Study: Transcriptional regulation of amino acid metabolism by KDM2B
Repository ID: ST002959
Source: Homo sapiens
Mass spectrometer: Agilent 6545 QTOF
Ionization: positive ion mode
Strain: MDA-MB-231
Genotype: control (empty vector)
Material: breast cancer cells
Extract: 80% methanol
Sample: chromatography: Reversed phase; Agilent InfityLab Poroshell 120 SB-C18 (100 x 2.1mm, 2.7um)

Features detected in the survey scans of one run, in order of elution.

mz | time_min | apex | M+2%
141.0498 | 18.90 | 2.3e5 | -
126.9812 | 18.93 | 6.1e5 | -
128.9795 | 18.93 | 3.0e5 | -
171.9787 | 18.95 | 3.5e5 | -
143.1539 | 18.96 | 2.4e5 | -
398.8771 | 19.01 | 1.8e5 | -
161.9975 | 19.02 | 1.9e5 | -
98.9843 | 19.04 | 1.3e6 | -
205.9871 | 19.05 | 5.2e5 | -
139.0542 | 19.08 | 4.1e5 | -
191.1538 | 19.09 | 6.1e5 | -
177.1381 | 19.10 | 4.0e5 | -
399.1283 | 19.10 | 1.9e5 | -
160.9896 | 19.14 | 6.0e5 | -
182.0231 | 19.16 | 1.1e6 | -
608.9335 | 19.16 | 2.0e5 | -
192.0077 | 19.17 | 7.6e5 | -
592.9402 | 19.17 | 4.3e5 | 5
165.9875 | 19.24 | 2.9e5 | -
232.1803 | 19.28 | 4.9e5 | -
136.0614 | 19.28 | 4.3e5 | -
153.0335 | 19.28 | 2.2e5 | -
295.9269 | 19.32 | 1.8e5 | -
125.0386 | 19.37 | 5.9e5 | -
114.0550 | 19.52 | 2.9e5 | -
194.0068 | 19.57 | 4.6e5 | -
197.0058 | 19.60 | 2.7e5 | -
185.9733 | 19.61 | 3.7e5 | -
606.9179 | 19.61 | 2.1e5 | -
294.9191 | 19.66 | 4.2e5 | -
181.0281 | 19.68 | 1.9e5 | -
149.9969 | 19.70 | 4.0e5 | -
119.9867 | 19.71 | 2.2e5 | -
172.0322 | 19.73 | 2.5e5 | -
205.0025 | 19.79 | 3.0e5 | -
168.0076 | 19.85 | 3.7e5 | -
145.9896 | 19.98 | 2.1e5 | -
308.8978 | 20.01 | 1.7e5 | -
91.0392 | 20.14 | 2.1e5 | -
280.9034 | 20.29 | 1.6e5 | -
127.9791 | 20.97 | 2.6e5 | -
100.1123 | 21.03 | 4.3e5 | -
114.0914 | 21.14 | 2.7e5 | -
172.9767 | 21.31 | 1.0e6 | -
100.0759 | 21.32 | 3.6e5 | -
182.9843 | 21.37 | 1.6e5 | -
114.0914 | 21.41 | 2.2e5 | -
114.0550 | 21.52 | 2.3e5 | -
436.4329 | 21.64 | 1.7e5 | -
136.0615 | 21.66 | 3.6e5 | -
100.1123 | 21.68 | 4.0e5 | -
184.9850 | 21.78 | 3.1e5 | -
114.0914 | 21.79 | 2.6e5 | -
128.9506 | 21.97 | 1.6e5 | -
114.0914 | 22.32 | 2.2e5 | -
114.0914 | 22.77 | 2.3e5 | -
114.0914 | 23.32 | 2.5e5 | -
100.1123 | 23.44 | 3.6e5 | -
114.0550 | 23.82 | 2.3e5 | -
136.9893 | 23.99 | 4.0e5 | -
114.0914 | 24.35 | 2.2e5 | -
114.0550 | 24.41 | 2.5e5 | -
114.0550 | 25.33 | 2.5e5 | -
136.9528 | 25.36 | 3.6e5 | -
114.0550 | 25.42 | 2.2e5 | -
114.0914 | 25.69 | 2.2e5 | -
114.0550 | 25.83 | 2.4e5 | -
114.0914 | 25.93 | 2.3e5 | -
136.9893 | 26.17 | 3.6e5 | -
114.0550 | 26.21 | 2.4e5 | -
114.0914 | 26.48 | 2.3e5 | -
100.0759 | 26.54 | 4.1e5 | -
114.0550 | 26.71 | 2.3e5 | -
136.9527 | 26.72 | 3.2e5 | -
136.9893 | 26.94 | 3.4e5 | -
114.0550 | 27.44 | 2.3e5 | -
100.1123 | 27.89 | 4.9e5 | -
114.0914 | 27.90 | 2.8e5 | -
176.0930 | 27.93 | 2.4e5 | -
136.9893 | 28.15 | 3.4e5 | -
136.9893 | 28.52 | 3.5e5 | -
114.0550 | 28.60 | 2.2e5 | -
114.0914 | 28.76 | 2.2e5 | -
114.0550 | 28.80 | 2.3e5 | -
114.0550 | 29.01 | 2.3e5 | -
114.0914 | 29.42 | 2.1e5 | -
114.0550 | 29.71 | 2.2e5 | -
136.9527 | 29.73 | 3.0e5 | -
